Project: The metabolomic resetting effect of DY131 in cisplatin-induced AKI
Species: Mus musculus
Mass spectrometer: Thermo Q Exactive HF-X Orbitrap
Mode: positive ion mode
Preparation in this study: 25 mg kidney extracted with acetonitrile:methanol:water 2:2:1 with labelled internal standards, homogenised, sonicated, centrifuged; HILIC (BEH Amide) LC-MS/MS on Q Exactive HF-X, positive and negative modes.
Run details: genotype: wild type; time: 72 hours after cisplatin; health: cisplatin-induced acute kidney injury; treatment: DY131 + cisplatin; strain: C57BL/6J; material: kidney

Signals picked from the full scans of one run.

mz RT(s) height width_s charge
86.1 497 3.8e5 9 -
183.4 497 2.0e5 8 -
166.0 497 1.9e5 8 -
389.1 497 1.0e5 7 -
342.0 497 8.3e4 9 -
99.0 498 2.4e5 11 -
140.0 498 1.5e5 12 -
319.2 498 1.3e5 6 -
381.0 498 1.3e5 5 -
427.1 498 8.7e4 8 -
441.0 498 8.5e4 13 -
325.1 498 6.5e4 7 -
74.1 498 4.8e4 56 -
184.8 499 1.5e5 6 -
366.1 499 6.5e4 9 -
419.3 499 4.3e4 21 -
352.1 499 3.7e4 9 -
240.1 500 3.0e5 17 -
405.0 501 2.4e5 3 -
238.1 501 1.2e5 7 -
212.2 501 4.8e4 21 -
155.1 501 4.0e4 31 -
264.0 502 1.7e5 11 -
225.2 502 9.9e4 47 -
378.0 503 3.7e5 4 -
312.0 503 8.2e4 6 -
139.1 503 6.1e4 7 -
209.2 503 5.6e4 32 -
816.1 503 5.2e4 6 -
160.1 503 2.9e4 32 -
274.2 504 5.5e4 5 -
395.1 504 4.3e4 5 -
218.1 504 3.0e4 7 -
203.0 504 2.5e4 5 -
91.1 505 2.5e4 64 -
335.1 505 2.4e4 9 -
178.1 505 1.7e4 13 -
304.1 506 3.6e5 6 1
259.0 506 4.2e4 8 -
298.1 506 2.4e4 8 -
200.1 507 3.2e4 8 -
322.2 507 2.2e4 8 -
256.1 508 2.3e5 10 -
550.0 508 1.9e5 4 -
508.0 508 7.9e4 6 -
317.0 508 2.9e4 48 -
326.2 508 2.4e4 6 -
457.0 508 1.9e4 5 -
288.3 509 1.8e5 7 -
80.0 509 3.4e4 15 -
150.1 509 3.0e4 8 -
373.9 509 2.0e4 31 -
307.0 509 1.4e4 12 -
254.0 509 1.2e5 5 -
350.1 509 3.3e4 4 -
332.1 509 3.1e4 6 -
191.1 509 2.6e4 8 -
276.2 510 1.1e5 5 -
425.0 510 9.1e4 7 1
195.1 510 3.5e4 19 -
345.1 511 2.9e5 7 1
316.1 511 3.1e4 4 -
379.0 512 1.1e5 4 -
223.1 512 8.9e4 6 -
237.2 512 8.6e4 36 -
516.0 512 4.3e4 3 -
177.1 512 2.5e4 30 -
423.1 512 1.6e4 8 -
143.1 513 1.1e5 46 -
464.1 513 1.0e5 6 -
139.1 513 6.0e4 8 -
155.1 513 3.3e4 92 -
196.0 513 2.2e4 48 -
311.2 514 1.7e4 12 -
391.1 515 4.3e4 4 -
412.1 515 2.7e4 6 -
325.2 515 1.9e4 5 -
306.1 515 1.7e4 7 -
394.1 516 1.6e5 6 1
566.0 516 1.2e5 4 -
458.0 516 5.7e4 7 -
117.1 516 2.3e4 19 -
145.1 516 2.2e4 34 -
416.1 516 1.2e4 4 -
322.2 517 1.7e4 8 -
363.1 518 1.2e5 5 -
219.0 518 5.3e4 95 -
889.2 518 2.3e4 5 -
361.1 518 2.1e4 10 -
521.0 518 1.0e4 6 -
242.2 519 1.4e4 7 -
315.1 519 1.1e4 8 -
153.1 520 9.3e4 163 -
442.8 520 2.0e4 8 -
210.2 520 1.9e4 9 -
159.0 521 3.3e4 6 -
188.1 521 2.9e4 14 -
179.1 521 2.0e4 8 -
407.1 521 1.8e4 14 -
375.2 522 1.5e5 3 -
